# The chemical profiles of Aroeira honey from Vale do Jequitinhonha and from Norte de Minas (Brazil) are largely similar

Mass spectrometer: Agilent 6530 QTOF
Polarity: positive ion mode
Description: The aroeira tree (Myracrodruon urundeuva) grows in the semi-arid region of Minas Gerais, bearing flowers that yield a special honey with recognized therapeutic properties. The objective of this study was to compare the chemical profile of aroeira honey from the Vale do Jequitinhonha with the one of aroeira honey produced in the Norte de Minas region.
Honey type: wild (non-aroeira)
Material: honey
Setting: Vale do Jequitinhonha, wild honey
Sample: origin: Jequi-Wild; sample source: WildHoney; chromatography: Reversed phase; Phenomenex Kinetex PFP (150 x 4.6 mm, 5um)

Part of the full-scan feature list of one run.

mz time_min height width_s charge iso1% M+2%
196.953 4.63 9.6e2 10 - - -
170.997 4.64 1.5e3 17 - - -
122.053 4.64 1.2e3 3 - - -
316.999 4.64 1.1e3 5 - - -
360.164 4.64 8.8e2 7 - - -
140.985 4.64 8.7e2 3 - - -
122.967 4.65 1.7e3 11 - - -
332.988 4.65 9.7e2 22 - - -
441.802 4.66 2.0e3 4 1 39 -
167.033 4.66 1.3e3 21 - - -
137.965 4.66 1.3e3 15 - - -
270.965 4.66 1.1e3 14 - - -
179.070 4.66 9.7e2 6 - - -
381.101 4.66 9.3e2 7 - - -
126.968 4.67 1.0e3 18 - - -
461.144 4.68 1.7e3 4 1 37 -
420.150 4.68 1.1e3 6 - - -
193.930 4.69 1.2e3 22 - - -
123.047 4.69 9.1e2 6 - - -
158.996 4.72 1.0e3 13 - - -
327.068 4.72 1.1e3 7 - - -
120.906 4.72 9.6e2 7 - - -
140.959 4.73 1.8e3 9 - - -
125.023 4.73 1.1e3 5 - - -
140.984 4.74 1.3e3 3 - - -
194.118 4.74 9.6e2 21 - - -
308.113 4.75 3.1e3 25 - - -
114.949 4.75 1.0e3 13 - - -
102.943 4.75 9.9e2 12 - - -
144.064 4.75 9.5e2 5 - - -
175.920 4.76 1.3e3 28 - - -
182.081 4.77 1.2e3 7 - - -
346.139 4.77 1.1e3 20 - - -
166.959 4.77 1.7e3 36 - - -
112.956 4.77 1.5e3 3 - - -
152.982 4.77 1.2e3 24 - - -
231.142 4.77 1.2e3 11 - - -
235.012 4.77 1.2e3 4 - - -
309.120 4.77 1.0e3 8 - - -
140.955 4.78 1.7e3 4 - - -
316.993 4.78 1.1e3 9 - - -
381.096 4.78 1.0e3 8 - - -
174.967 4.78 9.9e2 5 - - -
141.958 4.79 1.1e3 55 - - -
152.904 4.80 2.6e3 15 - - -
329.174 4.80 1.6e3 8 - - -
125.927 4.80 1.3e3 7 - - -
196.952 4.80 9.1e2 4 - - -
144.980 4.80 9.0e2 13 - - -
109.944 4.81 1.8e3 3 - - -
316.139 4.81 1.5e3 9 - - -
122.965 4.81 1.5e3 3 - - -
278.152 4.82 1.6e3 14 - - -
361.107 4.82 9.5e2 11 - - -
188.880 4.82 9.0e2 27 - - -
311.139 4.83 9.9e2 4 - - -
179.070 4.83 9.8e2 9 - - -
298.130 4.84 1.8e3 18 - - -
236.150 4.84 9.9e2 9 - - -
280.118 4.85 2.3e3 24 - - -
265.026 4.85 1.6e3 13 - - -
437.162 4.87 1.6e3 12 - - -
133.033 4.87 1.4e3 4 - - -
128.071 4.88 2.2e3 9 - - -
344.199 4.88 1.0e3 6 - - -
273.183 4.88 9.7e2 11 - - -
110.069 4.88 1.1e3 6 - - -
130.992 4.88 8.8e2 6 - - -
381.100 4.89 1.1e3 12 - - -
125.023 4.89 1.1e3 5 - - -
140.954 4.90 1.3e3 3 - - -
229.069 4.90 1.3e3 9 - - -
316.998 4.91 1.2e3 11 - - -
194.082 4.91 9.5e2 31 - - -
192.104 4.91 9.4e2 10 - - -
216.122 4.92 1.2e3 17 - - -
342.155 4.93 2.2e3 19 - - -
136.110 4.93 1.5e3 2 - - -
133.032 4.93 9.5e2 7 - - -
122.968 4.93 1.4e3 14 - - -
309.118 4.93 1.3e3 6 - - -
345.059 4.94 1.5e3 9 - - -
441.803 4.94 1.5e3 10 - - -
489.122 4.94 1.4e3 8 - - -
313.090 4.94 1.1e3 8 - - -
393.137 4.94 9.9e2 10 - - -
303.106 4.94 9.3e2 12 - - -
174.125 4.95 9.6e2 5 - - -
265.023 4.96 1.5e3 7 - - -
329.171 4.96 1.4e3 16 - - -
178.086 4.97 8.7e2 18 - - -
282.134 4.98 2.6e3 29 1 30 -
241.943 4.99 1.7e3 5 - - -
347.094 4.99 1.6e3 8 - - -
183.084 4.99 1.2e3 10 - - -
367.124 4.99 9.9e2 3 - - -
315.160 4.99 9.8e2 6 - - -
300.145 4.99 2.1e3 29 - - -
361.110 4.99 2.0e3 15 1 19 -
358.148 4.99 9.0e2 7 - - -
